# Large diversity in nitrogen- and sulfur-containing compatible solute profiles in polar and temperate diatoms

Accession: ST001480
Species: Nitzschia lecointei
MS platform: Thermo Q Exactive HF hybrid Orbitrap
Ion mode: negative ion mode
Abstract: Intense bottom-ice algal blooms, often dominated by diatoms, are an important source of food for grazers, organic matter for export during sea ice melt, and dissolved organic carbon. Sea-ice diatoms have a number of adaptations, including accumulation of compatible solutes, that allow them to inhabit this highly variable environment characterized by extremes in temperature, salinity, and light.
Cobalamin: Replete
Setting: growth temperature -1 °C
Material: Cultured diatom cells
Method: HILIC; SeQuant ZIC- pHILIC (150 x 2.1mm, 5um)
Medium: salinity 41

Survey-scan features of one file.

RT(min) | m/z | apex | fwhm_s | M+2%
10.98 | 78.918 | 1.4e5 | 10 | -
10.99 | 114.935 | 2.5e5 | 14 | -
10.99 | 130.050 | 1.9e5 | 10 | -
10.99 | 84.008 | 1.2e5 | 23 | -
11.01 | 255.233 | 3.8e5 | 157 | -
11.01 | 302.147 | 1.1e5 | 8 | -
11.02 | 113.035 | 4.4e5 | 17 | -
11.02 | 91.058 | 3.8e5 | 10 | -
11.04 | 153.027 | 2.0e5 | 8 | -
11.05 | 114.019 | 3.7e5 | 16 | -
11.05 | 61.027 | 2.7e5 | 19 | -
11.05 | 190.073 | 1.7e5 | 13 | -
11.05 | 101.060 | 1.3e5 | 38 | -
11.05 | 283.637 | 1.1e5 | 11 | -
11.05 | 311.169 | 8.4e4 | 6 | -
11.07 | 90.009 | 1.2e5 | 6 | -
11.07 | 91.021 | 9.1e4 | 11 | -
11.08 | 96.976 | 2.8e5 | 28 | -
11.08 | 305.012 | 1.2e5 | 10 | -
11.08 | 155.001 | 1.1e5 | 16 | -
11.10 | 112.039 | 9.2e4 | 6 | -
11.12 | 118.050 | 7.0e5 | 14 | -
11.12 | 272.173 | 4.6e5 | 15 | -
11.12 | 60.978 | 1.9e5 | 16 | -
11.12 | 230.039 | 1.9e5 | 14 | -
11.12 | 132.049 | 1.6e5 | 13 | -
11.12 | 201.078 | 7.8e4 | 6 | -
11.13 | 168.015 | 3.2e5 | 20 | -
11.13 | 299.098 | 2.7e5 | 15 | -
11.13 | 61.005 | 1.8e5 | 15 | -
11.13 | 325.125 | 1.6e5 | 13 | -
11.13 | 143.107 | 1.4e5 | 38 | -
11.15 | 61.017 | 4.8e5 | 12 | -
11.15 | 291.131 | 1.7e5 | 8 | -
11.15 | 202.073 | 1.4e5 | 7 | -
11.15 | 72.992 | 1.2e5 | 25 | -
11.15 | 98.966 | 1.0e5 | 5 | -
11.16 | 121.040 | 1.6e5 | 15 | -
11.16 | 299.085 | 8.8e4 | 6 | -
11.18 | 313.113 | 6.2e5 | 11 | -
11.18 | 459.170 | 2.2e5 | 8 | -
11.18 | 101.071 | 1.8e5 | 16 | -
11.18 | 146.058 | 1.8e5 | 11 | -
11.18 | 116.933 | 1.5e5 | 40 | -
11.18 | 201.019 | 1.4e5 | 16 | -
11.19 | 167.043 | 7.0e5 | 16 | -
11.19 | 60.974 | 1.7e5 | 23 | -
11.21 | 313.101 | 1.8e5 | 15 | -
11.24 | 185.041 | 2.0e5 | 21 | -
11.24 | 78.918 | 1.2e5 | 15 | -
11.24 | 225.034 | 1.2e5 | 13 | -
11.25 | 215.067 | 2.5e5 | 11 | -
11.25 | 114.935 | 1.8e5 | 6 | -
11.25 | 157.012 | 9.9e4 | 6 | -
11.27 | 319.027 | 3.4e5 | 19 | -
11.28 | 107.043 | 3.0e5 | 13 | -
11.28 | 189.078 | 2.9e5 | 13 | -
11.28 | 144.056 | 2.4e5 | 12 | -
11.28 | 177.078 | 2.3e5 | 15 | -
11.28 | 146.071 | 2.0e5 | 35 | -
11.28 | 172.062 | 1.9e5 | 12 | -
11.28 | 134.071 | 1.5e5 | 15 | -
11.28 | 146.035 | 1.4e5 | 14 | -
11.28 | 116.024 | 1.4e5 | 9 | -
11.28 | 133.040 | 1.0e5 | 12 | -
11.28 | 161.082 | 1.0e5 | 11 | -
11.28 | 87.044 | 1.0e5 | 4 | -
11.28 | 207.036 | 8.3e4 | 5 | -
11.30 | 75.993 | 1.6e5 | 15 | -
11.30 | 148.952 | 8.3e4 | 6 | -
11.31 | 63.999 | 1.3e5 | 6 | -
11.33 | 115.003 | 1.0e5 | 5 | -
11.34 | 92.049 | 2.1e5 | 5 | -
11.34 | 132.983 | 1.2e5 | 15 | -
11.34 | 100.039 | 1.1e5 | 12 | -
11.36 | 111.055 | 3.0e5 | 14 | -
11.36 | 61.004 | 2.8e5 | 5 | -
11.36 | 85.028 | 2.0e5 | 16 | -
11.36 | 69.008 | 2.0e5 | 6 | -
11.36 | 133.059 | 1.1e5 | 17 | -
11.36 | 165.078 | 8.9e4 | 10 | -
11.37 | 81.045 | 3.8e5 | 10 | -
11.37 | 186.078 | 3.1e5 | 11 | -
11.37 | 96.008 | 1.8e5 | 55 | -
11.37 | 112.984 | 9.2e4 | 10 | -
11.39 | 68.013 | 5.0e5 | 10 | -
11.39 | 82.029 | 4.8e5 | 8 | -
11.39 | 136.051 | 4.7e5 | 5 | -
11.39 | 82.040 | 4.1e5 | 9 | -
11.39 | 105.045 | 3.9e5 | 7 | -
11.39 | 163.062 | 3.9e5 | 13 | -
11.39 | 159.067 | 3.5e5 | 13 | -
11.39 | 108.019 | 2.4e5 | 15 | -
11.39 | 162.066 | 2.1e5 | 17 | -
11.39 | 121.040 | 1.7e5 | 9 | -
11.39 | 96.056 | 1.6e5 | 13 | -
11.39 | 190.073 | 1.4e5 | 12 | -
11.39 | 191.057 | 9.4e4 | 11 | -
11.40 | 92.024 | 5.5e5 | 9 | -
11.40 | 66.009 | 4.1e5 | 8 | -
11.40 | 148.051 | 3.8e5 | 7 | -
11.40 | 150.066 | 3.8e5 | 14 | -
11.40 | 122.035 | 3.5e5 | 12 | -
11.40 | 123.055 | 3.3e5 | 15 | -
11.40 | 147.067 | 3.0e5 | 5 | -
11.40 | 95.024 | 2.9e5 | 6 | -
11.40 | 65.997 | 2.8e5 | 27 | -
11.40 | 124.050 | 2.7e5 | 13 | -
11.40 | 214.080 | 2.3e5 | 5 | -
11.40 | 149.046 | 2.1e5 | 6 | -
11.40 | 90.009 | 2.0e5 | 4 | -
11.40 | 138.066 | 1.9e5 | 17 | -
11.40 | 187.062 | 1.7e5 | 36 | -
11.40 | 80.916 | 1.2e5 | 11 | -
11.40 | 135.067 | 1.1e5 | 6 | -
11.40 | 137.035 | 1.0e5 | 8 | -
11.42 | 115.075 | 1.5e5 | 27 | -
11.42 | 97.040 | 1.3e5 | 19 | -
11.43 | 84.008 | 1.6e5 | 16 | -
11.43 | 164.035 | 8.3e4 | 5 | -
11.45 | 103.003 | 1.2e5 | 10 | -
11.51 | 61.027 | 3.0e5 | 8 | -
11.51 | 60.979 | 2.5e5 | 23 | -
11.52 | 192.988 | 2.7e5 | 11 | -
11.52 | 575.199 | 1.1e5 | 6 | -
11.54 | 226.048 | 7.1e5 | 12 | -
11.54 | 152.995 | 6.4e5 | 11 | -
11.54 | 167.011 | 1.8e5 | 10 | -
11.54 | 347.060 | 1.4e5 | 9 | -
11.54 | 89.023 | 1.1e5 | 9 | -
11.55 | 181.027 | 4.8e5 | 11 | -
11.55 | 60.967 | 4.2e5 | 6 | -
11.55 | 428.110 | 3.3e5 | 11 | -
11.55 | 125.000 | 2.6e5 | 12 | -
11.55 | 198.025 | 2.5e5 | 12 | -
11.57 | 60.869 | 6.0e5 | 10 | -
11.57 | 61.115 | 5.3e5 | 6 | -
11.57 | 96.969 | 3.5e5 | 11 | -
11.57 | 60.978 | 3.0e5 | 12 | -
11.57 | 237.002 | 2.3e5 | 14 | -
11.57 | 241.072 | 2.2e5 | 14 | -
11.57 | 574.158 | 1.9e5 | 9 | -
11.57 | 513.198 | 1.5e5 | 10 | -
11.58 | 173.010 | 3.0e5 | 6 | -
11.60 | 172.009 | 5.8e5 | 11 | -
11.60 | 60.957 | 3.2e5 | 31 | -
11.60 | 319.051 | 2.8e5 | 15 | -
11.61 | 161.045 | 3.6e5 | 19 | -
11.61 | 292.072 | 1.4e5 | 12 | -
11.62 | 131.035 | 7.0e5 | 6 | -
11.62 | 82.040 | 6.7e5 | 4 | -
11.62 | 168.027 | 6.0e5 | 15 | -
11.62 | 122.035 | 5.9e5 | 4 | -
11.62 | 163.062 | 5.8e5 | 4 | -
11.62 | 134.035 | 5.7e5 | 4 | -
11.62 | 171.067 | 5.6e5 | 4 | -
11.62 | 150.066 | 5.6e5 | 4 | -
11.62 | 157.051 | 5.5e5 | 4 | -
11.62 | 81.045 | 5.4e5 | 4 | -
11.62 | 123.055 | 5.4e5 | 7 | -
11.62 | 121.051 | 5.4e5 | 13 | -
11.62 | 107.024 | 5.1e5 | 7 | -
11.62 | 95.024 | 5.1e5 | 4 | -
11.62 | 162.067 | 5.0e5 | 4 | -
11.62 | 175.062 | 5.0e5 | 6 | -
11.62 | 147.067 | 4.7e5 | 6 | -
11.62 | 186.078 | 4.6e5 | 4 | -
11.62 | 108.019 | 4.5e5 | 4 | -
11.62 | 159.067 | 4.2e5 | 16 | -
11.62 | 138.066 | 3.9e5 | 4 | -
11.62 | 124.051 | 3.8e5 | 10 | -
11.62 | 198.078 | 3.8e5 | 3 | -
11.62 | 111.055 | 3.7e5 | 8 | -
11.62 | 133.051 | 3.7e5 | 9 | -
11.62 | 174.040 | 3.6e5 | 11 | -
11.62 | 86.024 | 3.5e5 | 5 | -
11.62 | 110.035 | 3.5e5 | 9 | -
11.62 | 149.046 | 3.4e5 | 4 | -
11.62 | 189.078 | 3.4e5 | 9 | -
11.62 | 65.997 | 2.9e5 | 5 | -
11.62 | 121.040 | 2.8e5 | 11 | -
11.62 | 177.078 | 2.8e5 | 6 | -
11.62 | 173.082 | 2.7e5 | 5 | -
11.62 | 97.040 | 2.6e5 | 4 | -
11.62 | 190.073 | 2.6e5 | 7 | -
11.62 | 202.073 | 2.5e5 | 6 | -
11.62 | 187.062 | 2.4e5 | 12 | -
11.62 | 202.003 | 2.4e5 | 15 | -
11.62 | 93.008 | 2.2e5 | 5 | -
11.62 | 172.062 | 2.1e5 | 5 | -
11.62 | 125.035 | 2.0e5 | 19 | -
11.62 | 116.024 | 2.0e5 | 13 | -
11.62 | 173.046 | 1.9e5 | 19 | -
11.62 | 137.035 | 1.7e5 | 5 | -
11.62 | 227.432 | 1.7e5 | 11 | -
11.62 | 660.253 | 1.7e5 | 7 | -
11.62 | 210.078 | 1.4e5 | 5 | -
11.62 | 161.083 | 1.0e5 | 7 | -
11.64 | 131.034 | 5.5e5 | 11 | -
11.65 | 186.025 | 6.8e5 | 13 | -
